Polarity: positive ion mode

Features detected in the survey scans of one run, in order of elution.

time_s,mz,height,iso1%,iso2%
172,539.786,3.1e3,62,-
172,434.193,3.0e3,-,-
172,549.610,2.8e3,98,-
172,334.046,2.7e3,-,-
172,500.191,2.4e3,56,-
173,523.933,1.6e4,82,-
173,469.501,1.3e4,56,-
173,625.663,7.4e3,108,-
173,393.951,3.8e3,-,-
173,785.391,3.4e3,86,-
173,312.064,3.2e3,-,-
173,416.227,3.0e3,-,-
173,402.688,2.9e3,-,-
173,565.282,2.6e3,-,-
173,516.315,1.0e4,25,-
173,360.190,3.4e3,-,-
173,558.311,3.0e3,106,-
173,474.911,2.4e3,-,-
174,681.380,2.8e3,85,-
174,502.267,2.5e3,97,-
174,577.552,2.4e3,-,-
174,502.515,2.7e3,34,-
174,520.332,1.1e4,-,-
174,445.005,2.7e3,45,-
174,407.455,2.6e3,46,-
175,525.288,6.1e3,-,-
175,612.509,2.5e3,-,-
176,257.975,8.3e3,-,-
176,572.814,5.9e3,53,-
176,583.797,3.3e3,50,-
176,394.860,2.8e3,41,-
176,241.995,2.3e3,-,-
176,272.933,9.0e3,-,-
176,471.258,6.6e3,-,-
176,471.008,5.7e3,-,-
176,331.649,3.6e3,44,-
176,627.678,2.8e3,103,-
176,403.062,8.7e3,-,-
176,564.319,7.0e3,65,-
176,532.620,5.3e3,90,-
176,631.376,4.3e3,-,-
176,506.506,3.4e3,60,-
177,506.758,3.6e3,31,-
177,515.952,3.0e3,97,-
177,599.851,8.4e3,62,-
177,514.803,4.4e3,-,-
177,671.813,1.0e4,79,-
177,400.240,9.5e3,71,-
177,460.859,5.4e3,70,-
177,610.846,5.0e3,62,-
177,345.895,2.7e3,-,-
178,690.782,2.6e3,-,-
178,271.916,3.2e3,-,-
178,564.358,8.9e3,23,-
179,276.126,8.6e3,-,-
179,165.047,3.5e3,-,-
179,673.349,2.5e3,62,-
179,374.229,3.0e3,-,-
179,956.880,2.5e3,-,-
180,459.479,1.1e4,-,-
180,459.229,1.0e4,61,-
180,611.969,5.8e3,100,-
180,186.036,2.8e3,-,-
180,173.929,2.6e3,-,-
180,218.974,2.5e3,-,-
180,459.983,2.4e3,-,-
180,664.996,2.7e3,74,-
180,183.185,3.5e3,-,-
181,176.554,3.4e3,-,-
181,783.361,3.2e3,-,-
181,648.382,2.6e3,-,-
181,194.154,1.0e4,-,-
181,318.879,9.7e3,-,-
181,231.907,7.4e3,-,-
181,359.070,7.3e3,-,-
181,88.022,6.3e3,-,-
181,100.112,4.1e3,-,-
181,216.950,3.7e3,-,-
181,229.143,3.2e3,-,-
181,275.983,2.4e3,-,-
181,266.214,3.8e3,-,-
181,237.206,2.5e3,-,-
182,508.024,2.5e3,-,-
182,608.384,5.5e3,-,-
182,535.554,4.3e3,85,-
182,652.025,3.1e3,80,-
182,236.999,2.8e3,-,-
182,783.853,9.4e3,91,-
183,274.965,3.3e3,-,-
183,274.137,3.0e3,-,-
184,587.791,2.6e3,-,-
184,695.822,2.6e3,89,-
184,927.091,2.5e3,138,-
184,696.069,2.7e3,-,-
184,697.363,2.4e3,43,-
184,692.410,2.3e3,-,-
184,539.791,5.1e3,79,-
185,540.041,6.0e3,34,-
185,536.247,4.4e3,67,-
185,558.272,2.5e3,101,-
185,491.732,2.8e3,52,-
185,652.410,3.9e3,34,-
185,220.023,2.5e3,-,-
186,556.990,4.8e3,93,-
186,326.067,3.5e3,-,-
186,443.007,2.6e3,-,-
186,219.896,2.3e3,-,-
186,505.592,4.5e3,75,-
186,442.758,3.1e3,54,-
186,256.954,3.0e3,-,-
187,726.341,1.0e4,80,-
187,548.051,3.4e3,-,-
187,497.212,3.2e3,73,-
187,547.797,2.5e3,73,-
188,470.761,1.9e4,53,-
188,271.920,2.7e3,-,-
188,489.733,2.4e3,52,-
188,655.887,9.0e3,73,-
188,935.990,2.4e3,-,-
188,282.907,3.5e3,-,-
189,273.166,1.8e4,12,-
189,696.438,2.5e3,-,-
189,713.687,1.6e4,110,-
189,545.006,2.9e3,91,-
189,217.107,6.4e3,-,-
189,545.254,3.8e3,33,-
189,713.424,3.5e3,-,-
189,559.344,3.1e3,26,-
189,218.974,2.6e3,-,-
189,726.668,2.5e3,66,-
190,257.979,7.6e3,-,-
190,173.079,3.4e3,-,-
190,230.889,2.4e3,-,-
190,260.185,2.6e3,-,-
190,439.699,2.5e3,36,-
190,383.167,2.6e3,-,-
190,219.899,2.6e3,-,-
190,204.105,6.4e3,-,-
190,358.712,4.0e3,45,-
191,236.999,3.1e3,-,-
191,118.122,6.3e3,-,-
191,271.913,2.7e3,-,-
191,521.806,6.8e3,58,-
191,260.925,2.6e3,-,-
192,837.995,3.6e3,-,-
192,606.572,3.0e3,-,-
192,218.977,2.5e3,-,-
192,837.798,3.2e3,-,-
192,188.069,2.9e3,-,-
192,838.397,2.6e3,-,-
192,838.199,2.4e3,-,-
192,167.549,3.5e3,-,-
193,156.041,4.7e3,-,-
193,257.975,7.5e3,-,-
193,271.114,6.2e3,-,-
193,147.034,2.4e3,-,-
194,619.345,5.2e3,-,-
194,271.920,2.6e3,-,-
194,282.907,3.5e3,-,-
194,576.321,4.7e3,-,-
194,576.071,3.7e3,93,-
194,689.899,3.4e3,76,-
195,431.707,4.8e3,42,-
195,791.423,2.4e3,67,-
195,506.073,1.3e4,21,-
195,645.588,2.6e3,51,-
195,633.338,3.1e3,-,-
196,645.599,3.4e3,39,-
196,645.846,2.3e3,-,-
196,622.347,4.9e3,71,-
196,259.203,1.3e4,15,-
196,256.954,3.1e3,-,-
196,271.920,2.8e3,-,-
197,274.965,3.3e3,-,-
197,239.966,9.9e3,-,-
197,272.933,9.6e3,-,-
197,553.531,6.2e3,86,-
197,738.035,4.4e3,71,-
197,584.356,2.8e3,65,-
197,149.044,2.4e3,-,-
197,553.781,7.8e3,-,-
197,256.168,2.6e3,-,-
197,554.283,2.6e3,-,-
198,203.064,8.1e3,-,-
198,279.219,3.7e3,47,-
198,737.701,3.6e3,117,-
198,315.077,4.2e3,-,-
198,236.073,2.4e3,-,-
198,234.147,1.7e4,-,-
199,606.369,3.7e3,61,-
199,608.847,3.3e3,-,-
199,285.131,1.5e4,12,-
199,744.772,3.0e3,-,-
199,732.843,2.5e3,-,-
199,909.938,2.4e3,-,-
200,769.427,1.6e4,-,-
200,651.131,9.1e3,-,-
200,279.092,6.9e3,20,-
200,870.015,5.1e3,-,-
200,869.814,5.0e3,-,-
200,869.614,4.6e3,27,-
200,725.014,4.5e3,68,-
200,996.409,4.4e3,-,-
200,369.146,4.2e3,-,-
200,819.050,3.6e3,-,-
200,766.855,8.8e3,-,-
200,712.010,7.4e3,-,-
200,830.760,5.1e3,-,-
200,247.083,4.8e3,-,-
200,830.926,3.9e3,-,-
200,767.008,3.8e3,-,-
200,724.848,3.5e3,132,-
200,870.216,3.2e3,-,-
200,744.684,3.1e3,-,-
200,906.282,2.8e3,-,-
200,819.153,2.8e3,-,-
200,772.783,2.6e3,-,-
200,846.068,1.6e4,-,-
200,846.268,1.1e4,-,-
200,766.704,1.0e4,-,-
200,939.849,8.3e3,-,-
200,830.511,8.2e3,-,-
200,939.736,7.5e3,-,-
200,712.151,6.2e3,-,-
200,905.917,5.6e3,-,-
200,906.102,4.9e3,-,-
200,769.699,4.6e3,-,-
200,996.509,4.0e3,-,-
200,758.569,2.4e3,-,-
201,650.977,1.1e4,-,-
201,939.959,9.0e3,-,-
201,830.677,7.2e3,-,-
201,712.083,6.7e3,-,-
201,712.223,5.6e3,-,-
201,830.844,4.7e3,-,-
201,628.382,4.1e3,62,-
201,630.858,3.3e3,62,-
201,849.865,2.6e3,-,-
201,712.365,2.5e3,-,-
201,846.569,2.3e3,-,-
201,705.392,1.3e4,-,-
201,858.407,8.4e3,-,-
201,858.609,6.9e3,-,-
201,858.208,6.2e3,-,-
201,715.344,5.9e3,117,-
201,996.608,3.5e3,-,-
201,715.175,2.8e3,50,-
201,858.011,2.8e3,-,-
201,849.763,2.6e3,-,-
201,715.509,6.9e3,-,-
201,858.810,5.1e3,-,-
201,715.845,4.4e3,-,-
201,859.012,3.0e3,-,-
201,240.150,1.7e4,-,-
201,940.072,8.0e3,-,-
201,693.834,5.8e3,-,-
201,940.294,4.2e3,-,-
201,840.587,4.0e3,-,-
201,700.326,2.6e3,103,-
201,243.088,2.5e3,-,-
202,832.600,1.8e4,24,-
202,833.001,1.7e4,-,-
202,292.013,1.6e4,10,10
202,694.168,1.4e4,-,-
202,693.998,1.2e4,96,-
202,833.198,1.2e4,-,-
202,260.067,1.0e4,10,-
202,694.503,8.4e3,-,-
202,176.025,7.9e3,-,-
202,536.281,7.6e3,60,-
202,832.397,7.5e3,-,-
202,833.401,7.0e3,-,-
202,190.098,6.4e3,14,-
202,840.386,4.8e3,-,-
202,160.087,4.7e3,-,-
202,840.186,4.2e3,28,-
202,147.079,3.7e3,-,-
202,355.003,3.6e3,-,-
202,700.492,3.0e3,-,-
202,840.789,2.6e3,-,-
202,338.010,9.2e3,-,-
202,940.185,6.9e3,-,-
202,279.096,6.0e3,-,-
202,399.559,5.3e3,35,-
202,650.395,4.5e3,-,-
202,652.871,3.1e3,60,-
202,940.408,2.9e3,-,-
202,188.080,2.7e3,-,-
202,942.394,1.1e4,80,-
202,641.249,5.2e3,87,-
202,594.547,4.0e3,46,-
202,654.230,2.4e3,-,-
203,257.138,3.5e3,-,-
203,594.296,3.4e3,94,-
203,998.502,2.4e3,-,-
203,341.133,3.0e3,-,-
204,672.409,4.1e3,70,-
204,998.814,3.8e3,-,-
204,556.781,3.1e3,-,-
204,674.886,2.8e3,63,-
204,819.442,2.5e3,134,-
204,991.313,1.7e4,-,-
204,819.689,3.9e3,52,-
204,556.533,3.1e3,69,-
204,656.356,3.0e3,-,-
204,672.905,2.8e3,-,-
204,755.147,2.4e3,-,-
204,245.914,2.4e3,-,-
204,655.954,3.7e3,-,-
205,933.122,1.3e4,-,-
205,881.058,5.3e3,-,-
205,655.343,4.0e3,-,-
205,656.154,3.3e3,-,-
205,997.376,2.6e3,-,-
205,694.920,2.8e3,55,-
205,282.907,3.2e3,-,-
205,219.899,2.8e3,-,-
206,203.063,1.0e4,-,-
206,991.504,9.5e3,-,-
206,991.622,5.0e3,-,-
206,388.193,5.5e3,51,-
206,165.044,3.3e3,-,-
206,218.974,2.3e3,-,-
206,805.387,1.7e4,-,-
206,805.187,1.5e4,20,-
206,805.587,1.4e4,-,-
206,805.785,9.8e3,-,-
206,272.936,9.1e3,-,-
206,804.986,7.1e3,-,-
206,812.974,3.5e3,-,-
206,834.845,3.1e3,-,-
206,812.778,2.8e3,-,-
206,789.448,2.5e3,-,-
207,805.988,5.9e3,-,-
207,716.434,3.7e3,65,-
207,638.360,2.6e3,-,-
207,813.176,2.5e3,-,-
207,199.188,3.6e3,-,-
207,256.951,3.0e3,-,-
208,738.446,2.8e3,84,-
208,298.042,2.5e3,-,-
208,203.034,2.6e3,-,-
209,775.428,1.4e4,-,-
209,775.569,1.2e4,-,-
209,834.999,1.1e4,-,-
209,835.153,7.3e3,-,-
209,904.497,6.6e3,-,-
209,775.715,6.4e3,-,-
209,835.308,4.9e3,-,-
209,229.142,4.5e3,-,-
209,723.800,1.1e4,-,-
209,272.936,7.9e3,-,-
209,678.628,4.9e3,-,-
209,329.186,3.4e3,-,-
209,219.896,2.7e3,-,-
209,188.026,1.7e4,18,-
209,304.247,9.2e3,20,-
209,844.010,4.9e3,-,-
209,808.996,4.8e3,-,-
209,703.511,4.4e3,-,-
209,844.212,4.0e3,-,-
209,843.811,3.9e3,29,-
209,986.719,3.6e3,-,-
209,703.345,3.3e3,66,-
209,775.854,2.9e3,-,-
210,380.023,1.8e4,16,-
210,176.516,1.0e4,-,-
210,334.024,1.0e4,16,-
210,340.034,8.0e3,15,-
210,302.078,6.8e3,-,-
210,197.030,6.2e3,22,-
210,167.513,5.9e3,-,-
210,397.011,5.9e3,-,-
210,808.797,3.9e3,-,-
210,364.045,3.8e3,25,-
210,844.415,3.3e3,-,-
210,809.197,3.3e3,-,-
210,315.041,2.9e3,-,-
210,375.043,2.8e3,-,-
210,189.042,2.7e3,-,-
210,462.576,2.6e3,-,-
210,180.037,2.5e3,-,-
210,809.398,2.3e3,-,-
210,160.042,5.6e3,-,-
210,878.348,3.8e3,70,-
210,407.034,3.4e3,-,-
210,331.210,8.8e3,15,-
210,425.013,4.5e3,-,-
211,98.984,4.6e3,-,-
211,183.079,2.8e3,-,-
211,205.061,2.3e3,-,-
211,198.940,1.3e4,-,-
211,280.100,7.7e3,-,-
211,231.908,7.2e3,-,-
211,571.651,3.6e3,102,-
211,245.914,2.4e3,-,-
212,690.047,4.1e3,-,-
212,690.216,3.6e3,-,-
212,675.542,3.5e3,-,-
212,827.854,2.6e3,-,-
